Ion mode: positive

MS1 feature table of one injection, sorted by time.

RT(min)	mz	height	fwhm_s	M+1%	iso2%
15.47	537.525	2.9e1	3	-	-
15.47	547.505	2.2e1	3	-	-
15.47	523.507	2.1e1	9	-	-
15.47	156.991	2.1e1	3	-	-
15.47	645.608	2.0e1	6	-	-
15.47	507.469	1.7e1	4	-	-
15.47	167.985	1.6e1	8	-	-
15.47	519.466	1.3e1	3	-	-
15.47	101.970	1.1e1	4	-	-
15.47	458.466	1.0e1	7	-	-
15.47	109.521	9.1e0	3	-	-
15.47	610.620	4.7e1	5	-	-
15.47	648.635	4.6e1	14	-	-
15.47	245.882	3.9e1	8	-	-
15.47	624.638	3.8e1	5	-	-
15.47	607.603	2.9e1	8	-	-
15.47	690.678	2.6e1	8	-	-
15.47	642.592	2.4e1	6	-	-
15.47	631.592	2.3e1	3	-	-
15.47	113.516	1.1e1	6	-	-
15.47	224.994	1.0e1	8	-	-
15.48	638.648	3.9e1	8	-	-
15.48	595.602	3.3e1	15	-	-
15.48	482.467	3.0e1	9	-	-
15.48	656.624	2.8e1	5	-	-
15.48	702.680	2.0e1	4	-	-
15.48	518.471	1.7e1	2	-	-
15.48	530.470	1.4e1	8	-	-
15.48	490.440	9.1e0	3	-	-
15.49	568.580	4.7e1	6	-	-
15.49	618.601	4.0e1	4	-	-
15.49	560.516	3.9e1	8	-	-
15.49	650.652	3.4e1	7	-	-
15.49	666.702	2.4e1	7	-	-
15.49	555.558	2.1e1	6	-	-
15.49	679.689	1.5e1	5	-	-
15.49	640.689	1.4e1	9	-	-
15.50	534.503	4.2e1	13	-	-
15.50	574.537	4.2e1	11	-	-
15.50	573.514	2.4e1	4	-	-
15.50	732.738	1.4e1	7	-	-
15.50	136.025	1.2e1	10	-	-
15.50	478.433	1.1e1	3	-	-
15.51	616.572	3.7e1	3	-	-
15.51	528.543	2.8e1	6	-	-
15.51	480.454	2.4e1	11	-	-
15.51	114.014	2.4e1	17	-	-
15.51	494.811	1.6e1	7	-	-
15.51	627.557	1.5e1	5	-	-
15.51	671.629	1.4e1	7	-	-
15.51	286.902	1.3e1	4	-	-
15.51	749.499	1.1e1	5	-	-
15.52	674.662	3.9e1	9	-	-
15.52	605.585	2.8e1	8	-	-
15.52	167.987	1.7e1	8	-	-
15.52	691.696	1.5e1	6	-	-
15.53	648.646	5.0e1	6	-	-
15.53	553.546	2.9e1	4	-	-
15.53	563.543	2.7e1	6	-	-
15.53	146.979	2.7e1	5	-	-
15.53	492.458	1.5e1	4	-	-
15.53	256.915	1.4e1	4	-	-
15.53	703.686	1.3e1	6	-	-
15.53	630.589	3.2e1	15	-	-
15.53	514.537	2.5e1	14	-	-
15.53	507.273	2.4e1	5	-	-
15.53	714.694	2.1e1	5	-	-
15.53	656.614	2.0e1	5	-	-
15.53	533.480	1.5e1	5	-	-
15.53	499.498	1.3e1	4	-	-
15.53	313.263	1.3e1	5	-	-
15.53	170.095	1.3e1	11	-	-
15.53	102.094	1.0e1	4	-	-
15.54	692.694	3.6e1	8	-	-
15.54	672.641	2.7e1	10	-	-
15.54	138.981	2.4e1	10	-	-
15.54	625.645	2.1e1	7	-	-
15.55	561.519	2.4e1	3	-	-
15.55	684.643	2.2e1	9	-	-
15.55	677.685	2.1e1	9	-	-
15.55	102.125	1.3e1	4	-	-
15.55	185.120	9.1e0	4	-	-
15.56	284.914	3.7e1	9	-	-
15.56	413.274	3.1e1	7	-	-
15.56	481.443	1.1e1	4	-	-
15.56	105.954	8.9e0	8	-	-
15.57	660.641	3.7e1	11	-	-
15.57	541.548	2.8e1	9	-	-
15.57	641.573	1.3e1	5	-	-
15.58	584.607	2.5e1	6	-	-
15.58	528.547	1.9e1	2	-	-
15.58	661.454	1.6e1	7	-	-
15.58	585.495	1.5e1	7	-	-
15.58	539.538	3.1e1	8	-	-
15.58	453.782	2.8e1	9	-	-
15.58	600.550	2.6e1	4	-	-
15.58	637.650	2.4e1	3	-	-
15.58	559.387	2.2e1	3	-	-
15.58	575.522	2.2e1	8	-	-
15.58	229.139	1.8e1	4	-	-
15.58	629.568	1.5e1	7	-	-
15.58	573.524	1.3e1	10	-	-
15.59	651.646	2.8e1	15	-	-
15.59	482.459	2.2e1	4	-	-
15.59	645.623	2.2e1	6	-	-
15.59	286.902	2.0e1	3	-	-
15.59	705.480	1.3e1	10	-	-
15.60	602.563	4.9e1	15	-	-
15.60	662.662	4.2e1	17	-	-
15.60	650.662	3.9e1	6	-	-
15.60	586.542	3.7e1	6	-	-
15.60	686.662	3.4e1	4	-	-
15.60	927.234	2.2e1	10	-	-
15.60	140.961	1.3e1	5	-	-
15.60	456.456	1.3e1	7	-	-
15.60	157.087	1.0e1	10	-	-
15.60	110.976	8.4e0	5	-	-
15.61	568.587	5.1e1	3	-	-
15.61	145.955	4.7e1	15	-	-
15.61	664.680	4.4e1	3	-	-
15.61	512.521	4.1e1	10	-	-
15.61	666.687	2.9e1	6	-	-
15.61	532.480	2.5e1	5	-	-
15.61	702.694	2.5e1	7	-	-
15.61	654.588	1.9e1	7	-	-
15.61	584.510	1.7e1	5	-	-
15.61	533.472	1.6e1	4	-	-
15.62	633.617	3.5e1	12	-	-
15.62	498.499	3.3e1	17	-	-
15.62	628.566	3.3e1	7	-	-
15.62	542.561	1.8e1	5	-	-
15.62	515.355	1.8e1	6	-	-
15.62	511.504	1.7e1	5	-	-
15.62	186.151	1.3e1	2	-	-
15.62	545.495	1.1e1	8	-	-
15.62	129.989	9.1e0	3	-	-
15.63	520.485	3.9e1	26	51	-
15.63	546.502	3.8e1	20	-	-
15.63	577.555	3.1e1	8	-	-
15.63	690.682	2.7e1	6	-	-
15.63	484.486	2.6e1	10	-	-
15.63	555.569	2.4e1	6	-	-
15.63	103.957	1.8e1	12	-	-
15.63	559.495	1.5e1	3	-	-
15.63	507.470	1.5e1	4	-	-
15.63	653.659	1.4e1	4	-	-
15.63	746.766	1.0e1	7	-	-
15.64	508.487	3.8e1	23	45	-
15.64	185.119	1.6e1	4	-	-
15.64	500.525	1.6e1	7	-	-
15.64	468.458	1.5e1	5	-	-
15.64	574.389	1.3e1	4	-	-
15.64	102.129	1.2e1	17	-	-
15.64	603.408	1.0e1	4	-	-
15.64	510.496	4.5e1	7	-	-
15.64	616.579	4.4e1	10	-	-
15.64	593.579	4.1e1	15	-	-
15.64	619.597	3.0e1	9	-	-
15.64	663.661	2.6e1	13	-	-
15.64	535.511	2.3e1	5	-	-
15.64	613.545	2.2e1	11	-	-
15.64	383.279	2.1e1	4	-	-
15.64	478.429	1.3e1	7	-	-
15.64	571.492	1.2e1	7	-	-
15.64	112.115	8.3e0	3	-	-
15.65	556.578	2.6e1	8	-	-
15.65	656.599	2.6e1	4	-	-
15.65	301.142	1.9e1	6	-	-
15.65	661.443	1.8e1	3	-	-
15.65	698.658	1.7e1	10	-	-
15.65	657.611	1.6e1	2	-	-
15.66	660.647	3.7e1	5	-	-
15.66	702.681	3.1e1	12	-	-
15.66	647.633	2.7e1	4	-	-
15.66	716.704	2.4e1	4	-	-
15.66	573.406	1.9e1	5	-	-
15.66	928.252	1.8e1	12	-	-
15.66	719.702	1.1e1	5	-	-
15.66	125.972	1.1e1	6	-	-
15.67	570.590	3.0e1	4	-	-
15.67	672.639	2.7e1	6	63	-
15.67	589.559	2.3e1	4	-	-
15.67	718.713	2.0e1	8	-	-
15.67	584.495	1.3e1	4	-	-
15.67	136.019	1.3e1	4	-	-
15.67	185.995	9.8e0	5	-	-
15.68	638.658	3.4e1	5	-	-
15.68	642.605	3.2e1	8	-	-
15.68	617.419	2.5e1	10	-	-
15.68	599.527	1.3e1	7	-	-
15.69	529.370	3.3e1	5	-	-
15.69	704.702	2.5e1	5	-	-
15.69	561.515	2.3e1	4	-	-
15.69	100.955	1.6e1	4	-	-
15.69	117.962	1.5e1	6	-	-
15.69	529.549	1.2e1	7	-	-
15.69	241.891	1.0e1	6	-	-
15.69	661.648	2.7e1	13	-	-
15.69	700.677	2.3e1	4	-	-
15.69	640.580	2.2e1	4	-	-
15.69	615.559	1.8e1	6	-	-
15.69	675.642	1.8e1	7	-	-
15.70	650.661	4.5e1	3	-	-
15.70	575.526	2.7e1	5	-	-
15.70	603.395	1.4e1	4	-	-
15.71	624.636	4.9e1	10	-	-
15.71	579.567	4.4e1	15	-	-
15.71	666.687	3.4e1	6	-	-
15.71	706.725	1.9e1	5	-	-
15.71	284.907	1.7e1	3	-	-
15.71	515.354	1.6e1	4	-	-
15.71	456.464	1.5e1	6	-	-
15.71	525.409	1.0e1	4	-	-
15.71	186.146	9.7e0	5	-	-
15.71	185.113	9.1e0	6	-	-
15.72	588.552	4.2e1	6	-	-
15.72	595.590	3.4e1	7	-	-
15.72	572.516	3.3e1	17	-	-
15.72	223.994	3.2e1	7	-	-
15.72	626.643	2.1e1	4	-	-
15.72	714.694	1.9e1	6	-	-
15.72	524.411	1.4e1	4	-	-
15.72	559.387	1.3e1	6	-	-
15.73	644.609	5.0e1	4	-	-
15.73	534.503	4.5e1	9	-	-
15.73	614.559	3.3e1	11	-	-
15.73	589.553	3.1e1	2	-	-
15.73	663.649	3.0e1	3	-	-
15.73	570.589	2.7e1	7	-	-
15.73	643.596	1.8e1	9	-	-
15.73	136.024	1.7e1	14	-	-
15.73	736.750	1.2e1	6	-	-
15.73	399.312	1.0e1	3	-	-
15.74	602.562	5.1e1	13	-	-
15.74	630.598	4.9e1	8	-	-
15.74	565.551	4.1e1	5	-	-
15.74	573.396	3.1e1	4	-	-
15.74	537.508	3.1e1	4	-	-
15.74	568.444	1.8e1	7	-	-
15.74	215.125	1.7e1	12	-	-
15.74	657.617	1.4e1	3	-	-
15.74	949.221	1.3e1	3	-	-
15.75	649.649	3.1e1	5	-	-
15.75	623.626	3.0e1	7	-	-
15.75	338.341	2.9e1	17	-	-
15.75	684.637	2.2e1	5	-	-
15.75	617.593	2.2e1	3	-	-
15.75	504.453	1.2e1	8	-	-
15.75	557.591	1.1e1	8	-	-
15.75	524.512	5.2e1	4	-	-
15.75	527.538	2.4e1	8	-	-
15.75	514.525	2.0e1	4	-	-
15.75	138.978	1.8e1	17	-	-
15.75	114.018	1.4e1	6	-	-
15.75	129.992	1.3e1	6	-	-
15.76	243.884	4.3e1	13	-	-
15.76	544.483	2.1e1	9	-	-
15.76	511.505	2.0e1	10	-	-
15.76	513.518	1.5e1	9	-	-
15.76	226.950	1.5e1	4	-	-
15.77	551.537	3.8e1	20	-	-
15.77	672.642	3.6e1	4	-	-
15.77	563.535	3.5e1	27	-	-
15.77	498.506	3.4e1	6	-	-
15.77	584.606	2.3e1	3	-	-
15.77	612.646	2.0e1	5	-	-
15.77	301.146	1.9e1	6	-	-
15.77	699.666	1.3e1	8	-	-
15.77	746.735	1.3e1	6	-	-
15.78	624.646	4.7e1	4	-	-
15.78	496.487	3.6e1	13	51	-
15.78	639.666	2.1e1	5	-	-
15.78	627.693	1.0e1	4	-	-
15.79	660.636	4.4e1	6	-	-
15.79	678.695	3.6e1	4	-	-
15.79	659.632	2.6e1	10	-	-
15.79	397.214	2.5e1	4	-	-
15.79	521.475	2.0e1	3	-	-
15.79	645.609	2.0e1	7	-	-
15.79	720.730	1.6e1	4	-	-
15.80	186.981	4.8e1	7	-	-
15.80	529.365	4.7e1	4	-	-
15.80	621.617	3.8e1	3	-	-
15.80	689.654	2.0e1	5	-	-
15.80	492.446	1.4e1	4	-	-
15.80	928.235	1.1e1	8	-	-
15.80	182.967	4.3e1	10	-	-
15.80	525.511	3.8e1	12	-	-
15.80	637.651	3.1e1	15	-	-
15.80	520.483	3.0e1	8	-	-
15.80	570.489	1.5e1	5	-	-
15.80	758.759	1.3e1	4	-	-
15.81	646.621	4.8e1	5	-	-
15.81	510.508	4.1e1	6	-	-
15.81	584.616	2.8e1	3	-	-
15.81	284.912	2.0e1	6	-	-
15.82	593.584	4.4e1	15	-	-
15.82	644.613	3.9e1	11	-	-
15.82	525.522	3.7e1	4	-	-
15.82	555.567	3.3e1	20	-	-
15.82	561.511	2.5e1	10	-	-
15.82	673.644	2.2e1	11	-	-
15.82	500.515	2.0e1	20	-	-
15.82	657.625	1.6e1	4	-	-
15.82	468.445	1.6e1	3	-	-
15.82	454.439	1.0e1	7	-	-
15.83	607.596	4.1e1	15	-	-
15.83	672.638	3.0e1	5	-	-
15.83	523.505	2.6e1	16	-	-
15.83	558.496	2.6e1	4	-	-
15.83	587.534	2.0e1	4	-	-
15.83	114.014	1.4e1	7	-	-
15.84	638.647	4.8e1	4	-	-
15.84	512.516	4.1e1	25	-	-
15.84	598.614	3.1e1	4	-	-
15.84	589.542	3.0e1	6	-	-
15.84	273.169	2.6e1	8	-	-
15.84	442.306	2.4e1	5	-	-
15.84	157.083	1.3e1	7	-	-
15.85	574.530	4.5e1	14	-	-
15.85	621.611	3.4e1	3	-	-
15.85	686.658	3.3e1	22	-	-
15.85	575.534	3.0e1	8	-	-
15.85	585.608	1.6e1	3	-	-
15.86	662.661	4.8e1	7	-	-
15.86	644.604	4.3e1	6	-	-
15.86	692.702	3.8e1	4	-	-
15.86	595.600	3.7e1	16	-	-
15.86	494.460	2.0e1	3	-	-
15.86	265.963	1.8e1	4	-	-
15.86	406.330	1.7e1	6	-	-
15.86	701.685	1.5e1	4	-	-
15.86	510.499	4.0e1	13	-	-
15.86	553.552	3.9e1	19	-	-
15.86	565.557	3.7e1	14	-	-
15.86	413.264	3.1e1	4	-	-
15.86	532.484	3.0e1	8	-	-
15.86	215.127	2.5e1	5	-	-
15.86	716.693	2.2e1	3	-	-
15.86	101.505	1.8e1	8	-	-
15.86	101.011	1.5e1	6	-	-
15.86	697.635	1.5e1	4	-	-
15.87	560.520	4.1e1	12	-	-
15.87	539.537	3.4e1	16	-	-
15.87	667.685	2.3e1	3	-	-
15.87	442.325	1.8e1	6	-	-
15.87	507.460	1.4e1	4	-	-
15.88	638.658	5.0e1	4	-	-
15.88	522.503	4.2e1	6	-	-
15.88	551.531	4.1e1	4	-	-
15.88	688.675	3.5e1	5	-	-
15.88	647.627	3.0e1	11	-	-
15.88	549.521	2.7e1	6	-	-
15.88	129.986	1.4e1	6	-	-
15.88	259.150	1.2e1	3	-	-
15.89	614.571	3.5e1	6	-	-
15.89	520.492	3.3e1	5	-	-
15.89	704.701	3.0e1	10	-	-
15.89	586.530	2.8e1	3	-	-
15.89	714.678	2.4e1	7	-	-
15.89	102.089	1.9e1	8	-	-
15.89	124.090	1.1e1	6	-	-
15.89	105.957	1.0e1	8	-	-
15.90	593.580	4.7e1	11	-	-
15.90	676.671	4.4e1	22	-	-
15.90	690.683	3.8e1	3	-	-
15.91	567.565	4.3e1	13	-	-
15.91	629.587	2.5e1	4	-	-
15.91	597.606	2.3e1	5	-	-
15.91	442.314	2.2e1	4	-	-
15.91	514.521	1.8e1	7	-	-
15.91	395.223	1.4e1	7	-	-
15.91	740.695	1.3e1	10	-	-
15.91	666.676	3.6e1	8	-	-
15.91	570.589	3.6e1	6	-	-
15.91	146.980	3.4e1	16	-	-
15.91	635.625	3.0e1	7	-	-
15.91	186.983	2.9e1	6	-	-
15.91	661.638	2.3e1	6	-	-
15.91	138.981	1.9e1	4	-	-
15.91	527.526	1.8e1	4	-	-
15.91	726.686	1.6e1	16	-	-
15.91	554.424	1.3e1	4	-	-
15.92	577.551	3.5e1	6	-	-
15.92	619.601	3.4e1	9	-	-
15.92	611.640	2.2e1	4	-	-
15.92	625.547	1.3e1	5	-	-
15.92	697.663	1.3e1	4	-	-
15.93	526.535	4.2e1	23	-	-
15.93	621.618	4.1e1	9	-	-
15.93	628.591	3.3e1	4	-	-
15.93	645.609	2.3e1	6	-	-
15.93	625.646	2.1e1	4	-	-
15.93	559.386	1.7e1	12	-	-
15.93	505.459	1.0e1	3	-	-
15.93	485.491	9.1e0	5	-	-
15.94	642.600	4.3e1	9	-	-
15.94	498.503	3.0e1	9	-	-
15.94	703.687	2.5e1	4	-	-
15.94	494.470	2.3e1	6	-	-
